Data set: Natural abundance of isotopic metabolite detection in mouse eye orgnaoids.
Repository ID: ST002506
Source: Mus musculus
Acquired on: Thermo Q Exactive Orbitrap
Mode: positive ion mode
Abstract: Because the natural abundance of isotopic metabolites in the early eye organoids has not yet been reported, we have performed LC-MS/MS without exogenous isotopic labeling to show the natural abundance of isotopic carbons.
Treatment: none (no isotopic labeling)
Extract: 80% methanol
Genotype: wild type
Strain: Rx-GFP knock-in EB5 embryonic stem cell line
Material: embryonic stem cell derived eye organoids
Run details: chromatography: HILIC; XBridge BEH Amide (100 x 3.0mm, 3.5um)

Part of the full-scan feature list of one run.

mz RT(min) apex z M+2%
112.0868 16.89 2.1e5 - -
230.1042 16.89 1.6e5 - -
330.1781 16.89 1.5e5 - -
156.1216 16.89 1.5e5 - -
158.1462 16.89 1.3e5 - -
206.1304 16.89 1.2e5 - -
127.1051 16.89 1.2e5 - -
139.1228 16.89 1.1e5 - -
170.1554 16.89 1.1e5 - -
527.2505 16.89 1.1e5 - -
154.1051 16.89 8.5e4 - -
247.1777 16.89 8.3e4 - -
260.1712 16.89 7.8e4 - -
100.0858 16.89 7.5e4 - -
517.3038 16.89 6.6e4 - -
147.1327 16.91 6.0e5 - -
175.1444 16.91 5.6e5 - -
175.0911 16.91 4.9e5 - -
147.0915 16.91 4.2e5 - -
74.0231 16.91 2.6e5 - -
147.0847 16.91 2.6e5 - -
175.1524 16.91 1.8e5 - -
147.1387 16.91 1.8e5 - -
120.0838 16.91 1.1e5 - -
175.2426 16.91 1.0e5 - -
206.0268 16.91 9.5e4 - -
183.1221 16.91 9.4e4 - -
211.1542 16.91 8.4e4 - -
101.1072 16.94 8.2e5 - -
147.1222 16.94 6.5e5 - -
175.1792 16.94 2.9e5 - -
115.0501 16.94 1.1e5 - -
75.0631 16.94 8.5e4 - -
118.1137 16.94 6.7e4 - -
351.2348 16.94 6.6e4 - -
130.0912 16.97 9.1e5 - -
131.1291 16.97 1.2e5 - -
112.0757 16.99 3.3e5 - -
175.1375 16.99 2.7e5 - -
132.0932 16.99 2.2e5 - -
202.1173 16.99 1.0e5 - -
130.0710 16.99 1.0e5 - -
130.1054 17.02 3.8e5 - -
133.0315 17.02 7.8e4 - -
147.1260 17.05 4.2e5 - -
147.0989 17.05 3.2e5 - -
167.0893 17.05 1.1e5 - -
130.0726 17.05 1.1e5 - -
131.1290 17.05 8.9e4 - -
231.1621 17.05 8.6e4 - -
90.0566 17.05 8.1e4 - -
321.2237 17.08 2.3e5 - -
126.0911 17.08 1.1e5 - -
158.0809 17.08 1.0e5 - -
98.9187 17.08 1.0e5 - -
174.1417 17.08 9.8e4 - -
132.1204 17.08 8.5e4 - -
130.0812 17.10 8.5e5 - -
130.0816 17.10 8.4e5 - -
337.1813 17.10 5.2e5 - -
131.0833 17.10 3.4e5 - -
533.2743 17.10 1.8e5 - -
135.0028 17.10 1.8e5 - -
237.1721 17.10 1.4e5 - -
124.0242 17.10 1.3e5 - -
138.0661 17.10 1.3e5 - -
291.6393 17.10 1.3e5 - -
264.2002 17.10 1.2e5 - -
180.0741 17.10 1.2e5 - -
268.1037 17.10 1.1e5 - -
118.0900 17.10 1.1e5 - -
153.1120 17.10 8.6e4 - -
89.0790 17.10 7.2e4 - -
359.1630 17.13 4.2e5 - -
207.0505 17.13 3.3e5 - -
130.0689 17.13 1.5e5 - -
198.1325 17.13 1.5e5 - -
185.0687 17.13 1.3e5 - -
337.1691 17.13 1.0e5 - -
143.1177 17.13 1.0e5 - -
171.0864 17.13 1.0e5 - -
123.0504 17.13 9.8e4 - -
110.0711 17.13 7.2e4 - -
130.0493 17.13 6.6e4 - -
315.1869 17.16 5.0e5 1 -
147.1477 17.16 2.5e5 - -
147.0955 17.16 2.1e5 - -
179.1177 17.16 1.3e5 - -
204.1428 17.16 1.2e5 - -
185.1382 17.16 1.1e5 - -
134.1086 17.16 8.7e4 - -
60.0556 17.16 7.4e4 - -
147.0656 17.18 2.4e5 - -
175.0545 17.18 2.1e5 - -
163.1073 17.18 1.6e5 - -
234.1428 17.18 1.0e5 - -
140.0703 17.18 8.0e4 - -
135.0744 17.18 7.6e4 - -
120.0838 17.18 6.9e4 - -
147.1608 17.21 3.4e5 - -
175.1812 17.21 2.7e5 - -
175.1473 17.21 2.0e5 - -
132.1307 17.21 1.2e5 - -
147.0991 17.24 3.0e5 - -
82.0651 17.24 2.6e5 - -
147.1276 17.24 2.4e5 - -
157.1082 17.24 2.2e5 - -
167.0814 17.24 8.8e4 - -
231.1528 17.24 8.7e4 - -
133.1328 17.24 6.7e4 - -
99.0915 17.26 4.2e5 - -
131.1289 17.26 9.8e4 - -
245.0803 17.26 8.2e4 - -
298.0958 17.26 7.4e4 - -
215.1480 17.26 6.4e4 - -
293.2178 17.29 3.4e5 - -
133.0688 17.29 1.2e5 - -
147.1240 17.32 4.9e5 - -
175.1347 17.32 4.0e5 - -
147.1352 17.32 2.4e5 - -
315.1990 17.32 2.2e5 - -
132.1119 17.32 8.0e4 - -
180.1027 17.32 7.6e4 - -
235.1530 17.32 6.6e4 - -
118.0773 17.35 2.9e5 - -
265.0090 17.35 1.2e5 - -
147.1380 17.35 7.8e4 - -
120.0913 17.35 6.8e4 - -
199.1895 17.35 6.4e4 - -
173.1469 17.35 5.9e4 - -
190.1627 17.37 7.4e5 - -
85.0841 17.37 5.1e5 - -
132.0965 17.37 2.5e5 - -
249.1343 17.37 1.9e5 - -
130.1022 17.37 1.1e5 - -
143.1186 17.37 1.0e5 - -
146.1104 17.37 9.5e4 - -
166.0972 17.37 7.4e4 - -
170.1554 17.37 7.2e4 - -
260.2057 17.37 6.4e4 - -
169.1334 17.37 6.3e4 - -
218.1486 17.37 6.0e4 - -
156.1391 17.40 1.1e5 - -
102.0927 17.40 9.6e4 - -
121.0872 17.40 6.9e4 - -
160.1331 17.43 8.7e4 - -
131.1081 17.43 8.6e4 - -
221.1770 17.43 8.6e4 - -
131.1289 17.43 7.4e4 - -
186.9947 17.43 6.8e4 - -
247.1480 17.43 6.5e4 - -
118.0602 17.43 6.5e4 - -
143.0813 17.45 1.3e5 - -
153.1385 17.45 1.0e5 - -
116.1080 17.45 9.5e4 - -
84.0781 17.48 1.0e5 - -
130.1233 17.48 9.0e4 - -
173.1371 17.48 7.9e4 - -
126.0912 17.48 7.4e4 - -
148.1250 17.51 1.0e5 - -
180.1127 17.56 7.7e4 - -
186.1127 17.56 7.7e4 - -
124.0392 17.56 7.1e4 - -
130.0969 17.59 7.1e5 - -
179.1279 17.59 2.6e5 - -
199.1311 17.59 9.5e4 - -
239.1488 17.59 8.7e4 - -
316.1883 17.59 8.6e4 - -
75.0633 17.59 6.6e4 - -
213.1599 17.59 6.5e4 - -
193.1625 17.59 5.9e4 - -
114.0620 17.62 9.2e4 - -
175.1114 17.64 1.0e6 - -
147.0941 17.64 1.9e5 - -
253.2384 17.64 7.9e4 - -
182.1641 17.64 7.1e4 - -
203.1396 17.64 6.9e4 - -
87.0916 17.67 7.7e4 - -
245.0803 17.67 7.4e4 - -
170.1552 17.67 7.1e4 - -
175.1125 17.70 9.1e5 - -
175.1427 17.70 6.8e5 - -
112.8956 17.70 5.1e5 - -
137.0707 17.70 7.7e4 - -
162.1127 17.70 7.7e4 - -
156.1392 17.70 7.3e4 - -
80.0494 17.73 6.0e5 - -
118.0773 17.73 2.8e5 - -
205.1277 17.73 2.4e5 - -
527.2506 17.73 1.1e5 - -
75.0633 17.73 9.8e4 - -
114.0698 17.73 9.3e4 - -
189.1237 17.73 9.3e4 - -
116.0746 17.73 8.5e4 - -
82.9449 17.73 7.4e4 - -
195.1487 17.73 6.9e4 - -
207.0780 17.73 6.7e4 - -
89.0419 17.73 6.6e4 - -
92.0615 17.75 1.8e5 - -
94.0650 17.75 1.7e5 - -
102.0652 17.75 1.7e5 - -
101.0708 17.75 1.5e5 - -
375.1368 17.75 9.2e4 - -
116.1079 17.75 8.9e4 - -
147.0650 17.75 7.1e4 - -
191.1114 17.75 6.0e4 - -
230.1864 17.78 6.9e4 - -
175.1267 17.81 6.4e5 - -
222.6553 17.83 1.5e5 - -
485.3069 17.86 1.2e5 - -
132.1107 17.86 7.4e4 - -
132.0969 17.92 2.3e5 - -
221.1773 17.92 7.4e4 - -
163.1073 17.92 6.2e4 - -
243.1574 17.94 3.1e5 2 -
231.1621 17.94 6.8e4 - -
241.1740 17.94 5.9e4 - -
147.1078 17.97 5.6e5 - -
114.0628 17.97 8.3e4 - -
207.1585 18.00 2.7e5 - -
116.1081 18.00 1.0e5 - -
193.1271 18.00 8.9e4 - -
116.0745 18.00 8.8e4 - -
198.0943 18.00 6.9e4 - -
201.1603 18.00 6.2e4 - -
173.1469 18.00 6.0e4 - -
175.1433 18.03 7.9e5 - -
227.1852 18.03 8.2e4 - -
168.1486 18.03 8.1e4 - -
171.1224 18.03 7.2e4 - -
130.0499 18.03 6.6e4 - -
157.1334 18.03 6.3e4 - -
115.0502 18.05 8.5e4 - -
118.0602 18.05 7.0e4 - -
156.1125 18.05 6.7e4 - -
206.1479 18.05 6.6e4 - -
118.0774 18.14 3.4e5 - -
118.0904 18.14 1.1e5 - -
116.0745 18.14 9.4e4 - -
123.0594 18.14 9.3e4 - -
114.0701 18.14 9.0e4 - -
164.1205 18.14 6.1e4 - -
75.0635 18.16 1.8e5 - -
103.1229 18.16 6.9e4 - -
114.1106 18.16 6.2e4 - -
279.6766 18.19 1.3e5 - -
251.1661 18.19 1.3e5 - -
235.1744 18.22 6.3e4 - -
96.9217 18.25 3.0e5 - -
116.1085 18.27 1.4e5 - -
130.1238 18.27 9.4e4 - -
165.1384 18.27 7.3e4 - -
118.0774 18.30 2.7e5 - -
62.9819 18.30 2.0e5 - -
186.9949 18.30 1.4e5 - -
218.1489 18.30 7.0e4 - -
155.1539 18.30 6.0e4 - -
231.0688 18.33 1.0e5 - -
144.9820 18.33 6.3e4 - -
118.0774 18.47 2.9e5 - -
160.1331 18.47 6.5e4 - -
116.1084 18.52 1.4e5 - -
173.1377 18.55 7.2e4 - -
101.0894 18.55 6.5e4 - -
180.1128 18.55 6.3e4 - -
116.0671 18.58 8.6e4 - -
114.0629 18.58 8.4e4 - -
123.0598 18.60 9.3e4 - -
206.1308 18.60 6.5e4 - -
118.0774 18.63 3.5e5 - -
118.0905 18.63 1.4e5 - -
114.0701 18.63 8.9e4 - -
119.0810 18.63 8.8e4 - -
225.1697 18.63 7.4e4 - -
116.1085 18.66 1.5e5 - -
101.0707 18.66 1.1e5 - -
308.1872 18.66 1.0e5 - -
227.1386 18.66 1.0e5 - -
230.1863 18.66 8.8e4 - -
167.0894 18.66 8.2e4 - -
233.1588 18.66 8.1e4 - -
188.1376 18.66 7.9e4 - -
105.0739 18.66 7.5e4 - -
135.0745 18.66 7.2e4 - -
206.1477 18.66 7.0e4 - -
141.0658 18.66 6.4e4 - -
117.0925 18.66 6.4e4 - -
196.1333 18.66 6.0e4 - -
143.1179 18.69 1.4e5 - -
131.1272 18.69 1.1e5 - -
130.1240 18.69 9.1e4 - -
190.1532 18.71 6.3e4 - -
164.1205 18.71 6.0e4 - -
123.0595 18.74 9.8e4 - -
140.1432 18.74 6.9e4 - -
80.9478 18.77 2.3e5 - -
198.1417 18.79 6.1e4 - -
171.1854 18.82 3.6e5 - -
132.1114 18.82 8.4e4 - -
120.0929 18.82 7.6e4 - -
142.1047 18.82 7.2e4 - -
181.1427 18.82 7.1e4 - -
89.0419 18.82 7.0e4 - -
210.1953 18.82 6.6e4 - -
118.0775 18.85 3.3e5 - -
188.1376 18.85 9.4e4 - -
256.1748 18.85 8.6e4 - -
201.1602 18.85 7.5e4 - -
231.1528 18.85 7.4e4 - -
132.1085 18.88 1.2e5 - -
153.0768 18.88 7.7e4 - -
178.1078 18.88 6.7e4 - -
132.0966 18.90 2.9e5 - -
193.1272 18.90 7.8e4 - -
176.1282 18.90 7.6e4 - -
232.2022 18.90 6.8e4 - -
130.1051 18.90 6.5e4 - -
107.0807 18.90 6.3e4 - -
78.9556 18.93 1.3e5 - -
143.1181 18.93 1.3e5 - -
233.1683 18.93 8.0e4 - -
184.1803 18.93 7.2e4 - -
231.1621 18.93 7.2e4 - -
213.1695 18.93 7.0e4 - -
195.1489 18.93 6.9e4 - -
236.1598 18.96 1.2e5 - -
230.2475 18.99 6.0e4 - -
298.1867 19.01 6.1e5 1 -
112.0869 19.01 1.7e5 - -
137.0707 19.01 7.7e4 - -
172.1710 19.01 7.1e4 - -
162.1051 19.04 6.7e4 - -
106.9715 19.10 8.2e4 - -
128.9534 19.12 5.1e5 - -
144.9273 19.12 2.5e5 - -
174.0331 19.12 8.3e4 - -
168.0765 19.12 8.2e4 - -
241.1740 19.12 8.2e4 - -
149.1097 19.12 7.8e4 - -
120.0906 19.12 7.7e4 - -
87.0916 19.12 7.1e4 - -
104.0898 19.12 6.3e4 - -
133.0687 19.15 7.8e4 - -
184.0566 19.15 6.2e4 - -
130.1242 19.18 1.1e5 - -
146.1364 19.18 7.0e4 - -
123.0843 19.21 9.2e4 - -
136.0482 19.21 6.9e4 - -
256.1749 19.21 6.4e4 - -
168.1231 19.23 1.4e5 - -
75.0634 19.26 1.5e5 - -
137.0707 19.26 8.3e4 - -
120.0839 19.26 6.3e4 - -
180.1127 19.29 7.6e4 - -
203.1396 19.29 7.4e4 - -
172.1710 19.29 5.9e4 - -
146.0188 19.37 9.7e4 - -
216.1518 19.40 5.9e4 - -
230.1862 19.43 7.1e4 - -
200.1388 19.43 6.9e4 - -
411.2952 19.45 7.1e4 - -
171.1407 19.45 6.6e4 - -
138.0579 19.48 6.1e4 - -
126.0912 19.51 8.8e4 - -
239.1484 19.54 8.5e4 - -
118.0904 19.56 1.4e5 - -
118.0826 19.56 1.3e5 - -
116.0747 19.56 1.2e5 - -
123.0598 19.56 1.1e5 - -
116.0672 19.56 1.0e5 - -
181.0968 19.56 8.4e4 - -
219.1239 19.56 6.9e4 - -
135.0745 19.59 8.2e4 - -
184.0565 19.59 6.1e4 - -
281.0478 19.62 1.1e5 - -
227.1852 19.62 8.5e4 - -
146.9802 19.62 7.7e4 - -
132.1113 19.62 7.3e4 - -
256.1752 19.62 7.0e4 - -
203.2327 19.62 7.0e4 - -
178.1328 19.62 6.6e4 - -
75.0635 19.65 1.6e5 - -
210.1533 19.65 1.4e5 - -
143.1179 19.65 1.3e5 - -
134.1085 19.65 8.9e4 - -
107.0807 19.65 8.3e4 - -
231.1529 19.65 8.1e4 - -
130.1049 19.65 7.6e4 - -
189.1511 19.65 7.0e4 - -
144.1383 19.65 6.6e4 - -
213.1695 19.65 6.4e4 - -
130.1232 19.67 1.0e5 - -
237.1344 19.67 7.9e4 - -
195.1489 19.67 7.3e4 - -
201.1238 19.67 6.7e4 - -
412.2474 19.70 1.1e5 - -
187.1355 19.70 8.9e4 - -
198.1418 19.70 8.0e4 - -
215.1754 19.70 7.9e4 - -
89.1154 19.70 7.1e4 - -
